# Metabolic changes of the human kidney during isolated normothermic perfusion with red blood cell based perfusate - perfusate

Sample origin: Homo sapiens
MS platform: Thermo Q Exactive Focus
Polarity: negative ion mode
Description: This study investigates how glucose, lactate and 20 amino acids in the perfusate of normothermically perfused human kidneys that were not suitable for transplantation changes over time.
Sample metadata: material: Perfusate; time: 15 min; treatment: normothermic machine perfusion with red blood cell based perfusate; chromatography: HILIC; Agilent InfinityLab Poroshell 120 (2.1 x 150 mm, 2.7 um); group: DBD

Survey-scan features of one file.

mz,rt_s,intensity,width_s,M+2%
202.041,325,1.0e5,40,-
160.954,325,8.8e4,266,-
239.103,325,5.2e4,43,-
234.820,325,4.1e4,40,-
255.993,325,3.6e4,28,-
162.957,325,3.5e4,22,-
187.107,325,2.7e5,372,-
89.002,325,2.7e5,3,-
313.051,325,7.5e4,48,-
253.119,325,6.1e4,40,-
151.042,325,6.1e4,5,-
286.967,325,3.5e4,11,-
89.046,326,2.6e5,4,-
148.096,326,1.1e5,268,-
211.008,326,4.2e4,51,-
92.034,326,3.9e4,3,-
214.946,327,1.7e5,58,-
144.066,327,4.8e4,45,-
151.042,327,4.8e4,2,-
221.012,327,5.3e4,34,-
205.052,328,4.9e4,38,-
213.949,328,4.3e4,29,-
148.980,328,1.4e5,64,-
92.034,328,4.7e4,3,-
288.986,328,2.2e5,48,-
188.048,328,6.6e4,3,-
161.072,328,4.7e4,229,-
151.042,328,4.0e4,2,-
251.115,329,6.8e4,55,-
292.923,329,5.4e4,44,-
189.949,329,4.3e4,25,-
158.956,329,8.8e4,259,-
179.034,329,3.8e4,60,-
114.024,330,5.2e4,45,-
270.975,330,5.1e4,37,-
118.927,330,5.0e4,2,-
377.113,331,6.7e4,48,-
89.047,331,2.8e5,8,-
92.034,331,4.1e4,2,-
378.106,331,3.7e4,14,-
925.704,331,4.4e4,39,-
258.996,331,4.1e4,37,-
224.104,332,3.2e4,121,-
134.030,332,3.2e4,14,-
89.002,333,2.5e5,3,-
92.034,333,4.3e4,3,-
188.049,334,6.6e4,5,-
105.019,334,5.9e4,8,-
118.927,334,4.5e4,3,-
92.034,334,4.3e4,1,-
215.074,335,3.3e4,23,-
189.046,335,2.6e5,44,-
209.129,335,3.2e4,45,-
89.001,336,2.1e5,3,-
89.047,336,1.9e5,2,-
89.047,337,2.5e5,5,-
89.003,337,1.0e5,2,-
131.061,337,4.9e4,209,-
89.002,338,2.5e5,3,-
89.047,338,2.1e5,2,-
134.080,338,4.0e4,219,-
243.968,338,1.2e5,56,-
145.050,338,6.1e4,94,-
162.913,338,5.6e4,67,-
172.030,338,5.6e4,53,-
228.942,338,3.8e4,55,-
89.001,338,1.6e5,2,-
161.108,338,1.2e5,243,-
174.040,338,6.5e4,51,-
105.019,338,3.3e4,4,-
191.107,339,4.2e4,155,-
151.026,339,5.6e4,30,-
151.042,339,4.8e4,6,-
92.034,339,4.1e4,2,-
181.060,339,4.0e4,21,-
248.104,339,3.2e4,2,-
89.006,340,4.5e4,2,-
392.959,340,4.4e4,28,-
221.104,340,2.2e5,281,-
132.923,340,3.2e4,17,-
151.061,340,1.3e5,63,-
237.005,340,4.4e4,56,-
92.034,340,3.9e4,3,-
89.003,341,1.5e5,3,-
149.108,341,2.6e5,251,-
89.046,341,2.3e5,2,-
194.093,341,5.9e4,211,-
214.859,342,7.3e4,142,-
163.008,342,5.1e4,30,-
231.049,342,3.2e4,10,-
89.002,343,2.4e5,3,-
192.998,343,4.1e4,35,-
151.042,344,5.0e4,8,-
186.923,345,4.0e4,18,-
187.111,345,3.4e4,10,-
89.047,345,2.2e5,7,-
89.001,345,8.1e4,1,-
89.006,345,5.1e4,4,-
89.042,345,5.1e4,3,-
156.056,345,3.3e4,27,-
